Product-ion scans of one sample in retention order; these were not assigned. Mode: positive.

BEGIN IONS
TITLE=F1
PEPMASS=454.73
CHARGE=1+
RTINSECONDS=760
163.24 999
257.43 718
105.14 228
149.21 190
271.46 160
139.25 125
89.15 107
258.43 97
217.36 94
121.22 92
81.15 68
164.24 66
239.39 65
133.22 64
109.21 64
149.17 57
249.40 54
95.18 54
END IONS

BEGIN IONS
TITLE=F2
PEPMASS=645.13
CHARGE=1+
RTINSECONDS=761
89.15 999
133.22 983
459.74 955
645.13 513
177.29 306
460.74 223
87.13 91
130.22 87
221.36 64
134.22 56
131.20 50
415.67 50
90.15 45
371.60 42
283.46 42
173.54 36
628.09 33
239.39 24
END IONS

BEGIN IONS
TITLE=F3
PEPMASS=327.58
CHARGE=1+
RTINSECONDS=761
277.49 999
249.47 246
278.50 110
231.44 103
327.58 96
69.14 88
295.52 85
109.21 81
121.22 75
97.20 74
95.18 73
81.15 71
327.71 67
259.46 65
309.55 64
83.17 62
93.16 62
END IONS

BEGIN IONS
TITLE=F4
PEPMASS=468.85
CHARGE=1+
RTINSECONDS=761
283.46 999
89.15 734
133.22 526
177.29 171
284.46 138
239.39 77
451.81 61
468.85 51
95.18 50
468.77 45
117.17 44
109.21 42
135.25 36
107.19 35
121.22 34
119.20 31
433.72 31
195.32 31
END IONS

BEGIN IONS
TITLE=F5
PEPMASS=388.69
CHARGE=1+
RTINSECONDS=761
339.59 999
293.54 817
187.32 586
95.18 558
123.24 532
109.21 405
81.15 384
307.53 382
289.50 369
201.35 331
321.56 300
83.17 286
279.51 258
215.38 245
340.59 227
135.25 212
END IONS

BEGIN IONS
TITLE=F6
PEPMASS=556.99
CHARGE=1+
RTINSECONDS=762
371.60 999
89.15 885
133.22 792
372.60 252
177.29 248
556.99 204
134.22 68
173.54 55
283.46 54
327.53 48
90.15 45
221.36 41
87.13 37
130.22 34
539.95 31
556.88 26
540.96 26
109.21 20
END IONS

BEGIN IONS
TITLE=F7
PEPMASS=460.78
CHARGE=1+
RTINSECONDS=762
379.62 999
411.68 664
361.63 580
181.27 459
153.24 405
109.21 404
95.18 366
121.22 338
81.15 331
460.77 331
107.19 288
227.35 288
213.32 281
135.25 280
460.69 278
123.24 268
83.17 252
393.69 241
END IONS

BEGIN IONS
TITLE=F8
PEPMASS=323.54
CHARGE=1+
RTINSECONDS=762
193.31 999
291.48 225
165.25 111
194.32 79
71.16 63
291.52 40
99.18 36
109.21 30
81.15 29
107.19 29
263.46 28
67.12 28
292.49 27
245.43 26
179.28 26
171.27 24
END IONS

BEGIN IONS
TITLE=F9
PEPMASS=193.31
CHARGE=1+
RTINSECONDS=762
193.31 999
173.54 397
123.17 275
193.35 224
173.54 157
173.55 141
147.26 115
105.17 88
67.12 82
119.20 77
133.23 75
81.15 65
173.53 64
175.32 62
102.03 60
99.46 58
121.79 57
96.45 55
END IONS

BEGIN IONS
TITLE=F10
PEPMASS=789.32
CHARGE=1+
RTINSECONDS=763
145.23 999
789.32 382
173.54 187
146.85 152
146.85 129
756.79 129
659.89 124
371.24 100
773.17 98
265.90 95
348.27 94
161.26 85
552.39 84
137.23 80
107.19 78
183.99 78
123.20 74
147.26 73
END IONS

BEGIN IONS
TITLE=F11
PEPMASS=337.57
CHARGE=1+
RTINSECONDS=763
305.51 999
277.49 478
306.52 139
249.43 125
221.37 77
151.23 72
231.44 71
235.40 70
95.18 68
109.21 64
193.31 61
69.14 59
337.57 55
278.50 55
83.17 51
121.22 51
END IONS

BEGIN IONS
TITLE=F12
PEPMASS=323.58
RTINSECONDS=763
291.48 999
193.31 996
165.25 765
171.27 186
292.49 180
107.19 170
245.43 169
125.22 169
67.12 149
263.46 146
109.21 136
71.16 132
135.21 126
179.28 117
194.32 109
151.26 98
123.17 24
END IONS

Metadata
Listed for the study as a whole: Synechococcus, environmental samples
MS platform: Orbitrap ID-X
Study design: Interlaboratory comparison of LC-MS analysis of marine dissolved organic matter and algal extracts. Samples include algal extracts (A), a mixture (M), and dilutions/mixtures thereof, with blanks and QC mixes measured in triplicate in positive mode.
Sample: method: Orbitrap ID-X, positive mode, MS2; extract: PPL solid-phase extraction
Title: DOM Interlab-LCMS 2021 - lab13
